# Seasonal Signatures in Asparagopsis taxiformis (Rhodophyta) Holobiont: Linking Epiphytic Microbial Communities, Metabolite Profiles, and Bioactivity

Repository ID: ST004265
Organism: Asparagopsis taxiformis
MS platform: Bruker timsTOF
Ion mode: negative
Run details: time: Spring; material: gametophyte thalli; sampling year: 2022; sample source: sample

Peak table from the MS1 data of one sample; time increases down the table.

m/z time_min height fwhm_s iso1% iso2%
367.358 10.10 3.5e3 23 - -
555.267 10.10 3.2e3 113 - -
657.495 10.10 2.5e3 26 - -
653.127 10.10 1.8e3 8 - -
647.133 10.10 1.7e3 9 - -
697.133 10.10 1.5e3 8 - -
685.409 10.10 1.4e3 11 - -
621.176 10.13 3.8e3 23 - -
687.427 10.13 3.0e3 11 66 -
165.041 10.13 2.6e3 9 - -
748.451 10.13 2.4e3 21 - -
352.206 10.13 1.8e3 28 - -
695.136 10.13 1.6e3 8 - -
328.286 10.16 4.3e3 9 - -
493.389 10.16 4.2e3 8 - -
583.200 10.16 4.0e3 11 - -
734.311 10.16 2.8e3 8 - -
623.175 10.16 2.7e3 15 - -
492.377 10.16 2.4e3 13 - -
619.177 10.16 2.0e3 15 - -
665.203 10.16 1.9e3 13 - -
425.186 10.16 1.4e3 19 - -
427.380 10.16 1.3e3 13 - -
769.486 10.19 3.0e3 110 48 -
627.227 10.19 2.5e3 23 - -
521.241 10.19 2.4e3 9 - -
197.013 10.19 2.3e3 9 - -
815.545 10.19 2.0e3 17 - -
545.285 10.19 1.8e3 21 - -
345.282 10.19 1.6e3 21 - -
479.331 10.19 1.5e3 9 - -
523.336 10.19 1.3e3 13 - -
825.574 10.22 2.2e3 17 - -
909.275 10.22 2.2e3 8 - -
907.276 10.22 2.0e3 8 - -
841.481 10.22 1.6e3 47 85 -
449.362 10.22 1.6e3 23 - -
603.184 10.26 4.1e3 17 - -
553.363 10.26 3.0e3 41 - -
613.212 10.26 2.8e3 19 - -
503.274 10.26 2.6e3 15 - -
439.322 10.26 2.1e3 11 - -
441.324 10.26 2.1e3 9 - -
361.067 10.26 1.9e3 15 - -
397.368 10.26 1.8e3 8 - -
689.227 10.26 1.3e3 11 - -
489.278 10.29 3.3e3 11 - -
183.103 10.29 2.5e3 19 - -
733.468 10.29 2.0e3 9 - -
547.300 10.32 2.6e3 17 - -
523.255 10.32 2.5e3 17 - -
391.021 10.32 2.5e3 9 - -
643.479 10.32 1.6e3 19 - -
476.338 10.35 4.4e3 11 - -
556.304 10.35 2.4e3 19 - -
804.500 10.35 2.3e3 78 - -
169.087 10.35 2.1e3 21 - -
496.283 10.35 2.1e3 17 - -
678.278 10.35 1.7e3 23 - -
735.448 10.38 4.3e3 40 58 -
751.476 10.38 3.0e3 47 - -
579.310 10.38 2.9e3 13 - -
378.297 10.38 1.4e3 38 - -
429.214 10.38 1.4e3 28 - -
392.313 10.41 3.9e3 81 - -
577.311 10.41 3.1e3 15 - -
397.333 10.41 2.8e3 25 - -
915.598 10.41 2.5e3 11 66 -
467.337 10.41 2.1e3 11 - -
503.412 10.41 1.6e3 8 - -
596.381 10.41 1.5e3 25 - -
689.318 10.41 1.5e3 25 - -
567.282 10.44 4.0e3 15 - -
591.333 10.44 3.7e3 53 45 87
336.328 10.44 3.7e3 9 - -
621.278 10.44 2.6e3 9 - -
665.490 10.44 2.5e3 93 - -
525.339 10.44 2.5e3 17 - -
619.281 10.44 2.4e3 8 - -
323.296 10.44 2.2e3 21 - -
541.264 10.44 1.9e3 9 - -
681.470 10.44 1.7e3 8 - -
746.346 10.48 2.5e3 26 - -
625.397 10.48 2.3e3 54 - -
469.229 10.48 1.9e3 38 - -
732.331 10.48 1.8e3 21 - -
279.233 10.48 1.4e3 11 - -
526.313 10.48 1.4e3 32 - -
182.989 10.51 4.4e3 188 - -
297.047 10.51 4.0e3 8 - -
299.045 10.51 3.9e3 76 - -
699.422 10.51 3.6e3 19 - -
170.046 10.51 3.0e3 8 - -
864.522 10.51 2.9e3 72 - -
443.373 10.51 2.6e3 19 - -
397.369 10.51 2.3e3 8 - -
367.263 10.51 2.1e3 62 - -
725.455 10.51 1.5e3 30 - -
797.461 10.54 3.8e3 9 - -
809.478 10.54 3.8e3 8 49 106
795.462 10.54 3.7e3 9 - -
461.362 10.54 2.8e3 30 - -
850.506 10.54 2.6e3 75 - -
648.310 10.54 2.0e3 17 - -
479.373 10.57 2.0e3 11 - -
585.302 10.57 1.8e3 13 - -
727.421 10.60 4.0e3 32 - -
715.421 10.60 3.6e3 9 48 -
631.238 10.60 3.2e3 19 - -
619.223 10.60 2.9e3 11 - -
611.192 10.60 2.7e3 17 - -
537.194 10.60 2.5e3 8 - -
583.200 10.60 2.4e3 8 - -
587.197 10.60 2.3e3 8 - -
541.191 10.60 2.3e3 8 - -
641.500 10.60 1.9e3 13 - -
328.286 10.63 2.9e3 11 - -
344.280 10.63 2.8e3 11 - -
736.289 10.63 2.8e3 11 - -
492.376 10.63 2.6e3 36 - -
365.285 10.63 2.2e3 21 - -
633.237 10.63 2.1e3 17 - -
695.475 10.63 2.0e3 38 - -
751.536 10.63 1.7e3 38 - -
449.359 10.66 3.5e3 8 - -
730.392 10.66 3.0e3 13 - -
734.310 10.66 2.9e3 32 - -
282.280 10.66 2.6e3 19 - -
549.422 10.66 2.1e3 93 - -
345.283 10.66 1.7e3 15 - -
736.530 10.66 1.6e3 21 - -
710.266 10.66 1.4e3 21 - -
419.152 10.70 3.8e3 127 - -
751.477 10.70 3.3e3 40 - -
725.418 10.70 2.7e3 53 - -
762.579 10.70 2.5e3 72 - -
421.149 10.70 2.3e3 116 - -
131.945 10.70 2.0e3 40 - -
609.436 10.70 1.9e3 13 - -
691.287 10.70 1.8e3 114 - -
645.513 10.70 1.8e3 65 - -
523.339 10.70 1.7e3 26 - -
479.305 10.73 3.8e3 84 - -
535.319 10.73 3.7e3 9 - -
515.281 10.73 3.5e3 68 - -
689.443 10.73 3.4e3 38 - -
732.295 10.73 3.3e3 8 - -
363.185 10.73 2.9e3 103 - -
613.329 10.73 2.9e3 46 - -
711.423 10.73 2.5e3 25 - -
596.377 10.73 2.4e3 56 - -
455.374 10.73 2.4e3 19 - -
487.365 10.73 2.3e3 94 - -
702.445 10.73 1.8e3 36 - -
145.033 10.73 1.8e3 21 - -
747.444 10.73 1.7e3 8 - -
691.523 10.73 1.6e3 35 - -
706.585 10.76 3.8e3 49 70 -
525.195 10.76 3.5e3 8 - -
585.360 10.76 3.3e3 89 - -
529.192 10.76 3.0e3 8 - -
418.343 10.76 2.9e3 76 - -
383.175 10.76 2.8e3 101 - -
719.607 10.76 2.2e3 13 - -
846.639 10.76 2.2e3 36 - -
705.507 10.76 2.0e3 13 - -
657.336 10.76 1.8e3 42 - -
455.271 10.76 1.7e3 49 - -
605.447 10.79 3.1e3 87 - -
718.606 10.79 2.8e3 24 - -
718.576 10.79 2.6e3 23 - -
443.142 10.79 2.6e3 74 - -
1175.775 10.79 2.6e3 23 87 -
719.170 10.79 2.0e3 8 - -
765.556 10.79 2.0e3 31 - -
757.427 10.79 1.9e3 17 - -
174.077 10.79 1.8e3 17 - -
705.439 10.79 1.8e3 13 - -
719.887 10.79 1.8e3 8 - -
703.420 10.79 1.6e3 103 - -
659.383 10.79 1.5e3 21 - -
822.649 10.82 4.1e3 50 - -
537.395 10.82 4.0e3 65 - -
679.449 10.82 3.8e3 53 44 -
527.447 10.82 3.4e3 86 - -
365.219 10.82 3.3e3 70 - -
154.947 10.82 3.3e3 51 - -
779.517 10.82 3.3e3 17 65 -
671.429 10.82 3.2e3 19 - -
840.478 10.82 3.1e3 68 - -
743.447 10.82 2.9e3 9 - -
719.483 10.82 2.5e3 11 - -
121.030 10.82 2.4e3 51 - -
717.574 10.82 2.3e3 51 - -
661.580 10.82 2.1e3 9 - -
725.499 10.82 1.8e3 36 - -
701.438 10.82 1.8e3 32 - -
680.619 10.82 1.7e3 24 - -
788.673 10.85 3.7e3 65 - -
823.646 10.85 3.7e3 49 63 -
755.527 10.85 3.0e3 51 - -
611.383 10.85 2.7e3 64 - -
237.099 10.85 2.7e3 77 - -
681.411 10.85 2.5e3 9 - -
669.605 10.85 2.4e3 50 - -
773.634 10.85 2.3e3 54 - -
653.168 10.85 2.2e3 13 - -
433.263 10.85 2.0e3 82 - -
755.425 10.85 1.8e3 38 - -
468.234 10.85 1.7e3 26 - -
1119.713 10.88 4.1e3 8 - -
357.320 10.88 3.2e3 42 - -
821.316 10.88 2.8e3 9 234 -
715.420 10.88 2.6e3 11 - -
647.307 10.88 2.4e3 61 - -
477.388 10.88 2.3e3 78 - -
671.297 10.88 1.8e3 13 - -
445.368 10.88 1.8e3 9 - -
757.524 10.88 1.7e3 41 - -
539.391 10.88 1.7e3 40 - -
723.455 10.92 4.1e3 106 63 -
725.439 10.92 2.9e3 19 - -
328.286 10.92 2.8e3 8 - -
763.576 10.92 2.0e3 60 - -
461.361 10.92 2.0e3 8 - -
480.307 10.92 1.6e3 20 - -
174.841 10.92 1.5e3 26 - -
760.511 10.95 3.4e3 37 - -
717.611 10.95 3.2e3 74 - -
569.283 10.95 2.5e3 21 - -
239.094 10.95 2.3e3 83 - -
165.041 10.95 2.1e3 17 - -
705.478 10.95 1.9e3 15 - -
665.536 10.95 1.8e3 29 - -
749.543 10.95 1.6e3 24 - -
411.348 10.95 1.6e3 11 - -
821.545 10.95 1.6e3 18 - -
489.295 10.95 1.5e3 11 - -
535.303 10.98 2.8e3 13 - -
531.373 10.98 2.6e3 105 - -
123.902 10.98 1.3e3 19 - -
493.390 11.01 4.2e3 11 - -
548.425 11.01 4.0e3 101 - -
536.297 11.01 2.7e3 16 - -
311.118 11.01 2.5e3 92 - -
731.628 11.01 2.1e3 47 - -
479.374 11.01 2.0e3 11 - -
601.355 11.01 1.7e3 31 - -
606.449 11.01 1.4e3 22 - -
288.779 11.04 3.9e3 38 - -
391.358 11.04 3.6e3 14 - -
537.302 11.04 3.5e3 13 - -
584.300 11.04 3.4e3 15 - -
114.949 11.04 3.3e3 38 - -
598.316 11.04 2.8e3 13 - -
582.301 11.04 2.7e3 16 - -
549.316 11.04 2.7e3 18 - -
596.318 11.04 2.6e3 13 - -
253.093 11.04 2.2e3 41 - -
425.186 11.04 2.1e3 55 - -
502.419 11.04 2.1e3 68 - -
187.877 11.04 2.0e3 42 - -
170.845 11.04 2.0e3 21 - -
688.435 11.04 1.5e3 18 - -
689.017 11.04 1.2e3 16 - -
591.188 11.07 3.9e3 12 - -
611.468 11.07 3.4e3 11 - -
619.262 11.07 3.2e3 12 - -
555.314 11.07 3.2e3 13 - -
629.261 11.07 3.1e3 20 - -
845.637 11.07 3.0e3 49 - -
643.277 11.07 2.9e3 22 - -
557.316 11.07 2.8e3 11 - -
583.256 11.07 2.8e3 20 - -
131.945 11.07 2.8e3 30 - -
538.296 11.07 2.8e3 16 - -
724.501 11.07 2.7e3 66 - -
633.279 11.07 2.0e3 11 - -
689.196 11.07 1.8e3 17 - -
631.261 11.07 1.8e3 19 - -
171.103 11.07 1.7e3 17 - -
132.924 11.07 1.7e3 19 - -
645.275 11.07 1.6e3 9 - -
585.254 11.07 1.6e3 14 - -
223.029 11.07 1.5e3 14 - -
473.283 11.07 1.5e3 17 - -
403.325 11.10 4.4e3 82 - -
599.219 11.10 4.1e3 19 - -
743.448 11.10 4.1e3 9 - -
613.231 11.10 3.8e3 12 - -
553.211 11.10 3.7e3 16 - -
565.348 11.10 3.7e3 9 - -
761.575 11.10 3.3e3 72 - -
709.494 11.10 3.3e3 36 47 -
367.162 11.10 3.1e3 74 - -
735.528 11.10 2.6e3 81 64 -
617.239 11.10 2.5e3 32 - -
551.210 11.10 2.2e3 11 - -
683.637 11.10 2.2e3 9 - -
393.338 11.10 1.9e3 7 - -
313.079 11.10 1.8e3 16 - -
805.548 11.10 1.7e3 10 - -
791.532 11.10 1.6e3 12 - -
134.866 11.10 1.4e3 12 - -
770.489 11.10 1.2e3 14 - -
609.452 11.13 4.4e3 9 - -
101.934 11.13 4.2e3 59 - -
779.573 11.13 1.9e3 36 - -
847.331 11.13 1.9e3 13 - -
688.454 11.13 1.5e3 23 91 -
627.264 11.13 1.5e3 11 - -
811.355 11.13 1.4e3 8 - -
421.282 11.13 1.4e3 21 - -
357.247 11.13 1.4e3 14 - -
759.617 11.16 3.5e3 59 54 -
575.188 11.16 3.1e3 13 - -
435.385 11.16 3.1e3 10 - -
127.001 11.16 2.7e3 76 - -
659.430 11.16 2.3e3 7 - -
425.363 11.16 2.3e3 17 - -
591.432 11.16 2.1e3 83 - -
719.444 11.16 2.0e3 11 - -
292.892 11.16 1.7e3 11 - -
669.300 11.16 1.7e3 20 - -
664.490 11.19 4.3e3 96 - -
541.209 11.19 4.2e3 14 - -
535.319 11.19 3.2e3 11 - -
521.303 11.19 3.1e3 12 - -
511.271 11.19 2.8e3 8 - -
585.216 11.19 2.7e3 13 - -
423.348 11.19 2.6e3 20 - -
519.305 11.19 2.6e3 11 - -
543.207 11.19 2.2e3 12 - -
582.360 11.19 1.9e3 88 - -
602.232 11.19 1.7e3 9 - -
799.230 11.19 1.5e3 12 - -
539.210 11.21 2.3e3 13 - -
735.315 11.21 1.7e3 6 - -
761.511 11.21 1.5e3 22 - -
282.252 11.21 1.5e3 12 - -
729.114 11.24 3.2e3 11 - -
691.141 11.24 3.2e3 14 - -
326.271 11.24 2.4e3 11 - -
727.117 11.24 2.2e3 12 - -
487.379 11.24 2.1e3 9 - -
496.282 11.26 3.8e3 11 - -
693.139 11.26 3.3e3 13 - -
405.037 11.26 2.1e3 8 - -
219.139 11.26 1.4e3 12 - -
688.422 11.26 1.3e3 7 - -
476.276 11.29 3.7e3 11 - -
556.301 11.29 2.3e3 8 - -
379.322 11.31 4.0e3 12 - -
391.021 11.31 2.2e3 7 - -
641.500 11.31 2.0e3 7 - -
414.323 11.33 1.5e3 10 - -
428.338 11.35 1.6e3 15 - -
279.233 11.35 1.4e3 8 - -
409.369 11.37 2.1e3 7 - -
506.394 11.37 1.7e3 8 - -
197.902 11.37 1.3e3 21 - -
445.369 11.42 2.7e3 6 - -
719.451 11.42 1.7e3 10 - -
720.298 11.43 2.4e3 6 - -
733.469 11.43 2.3e3 15 - -
461.362 11.45 2.2e3 5 - -
199.898 11.45 2.0e3 42 - -
695.427 11.49 2.8e3 13 59 -
405.337 11.49 2.0e3 5 - -
316.890 11.50 1.4e3 5 - -
547.252 11.50 1.2e3 8 - -
234.921 11.54 2.4e3 27 - -
507.406 11.54 2.2e3 5 - -
237.916 11.56 2.2e3 26 - -
376.857 11.56 2.1e3 11 - -
378.852 11.58 2.3e3 26 - -
239.912 11.58 2.0e3 28 - -
380.848 11.58 1.7e3 19 - -
156.943 11.60 2.3e3 18 - -
319.885 11.60 1.4e3 11 - -
411.258 11.63 2.0e3 25 - -
176.950 11.65 3.3e3 25 - -
217.854 11.65 2.9e3 46 - -
691.288 11.65 2.2e3 30 - -
174.954 11.65 1.8e3 14 - -
202.891 11.67 2.8e3 15 - -
284.260 11.67 2.6e3 19 - -
358.845 11.67 2.1e3 19 - -
305.032 11.67 1.9e3 8 - -
303.036 11.67 1.0e3 13 - -
100.968 11.70 4.3e3 15 - -
382.843 11.70 3.4e3 12 - -
298.879 11.70 3.4e3 20 - -
322.877 11.70 3.2e3 9 - -
300.875 11.70 3.1e3 15 - -
384.839 11.70 3.1e3 9 - -
420.972 11.70 2.8e3 16 - -
242.904 11.70 2.7e3 11 - -
176.885 11.70 2.3e3 16 - -
438.818 11.70 2.3e3 15 - -
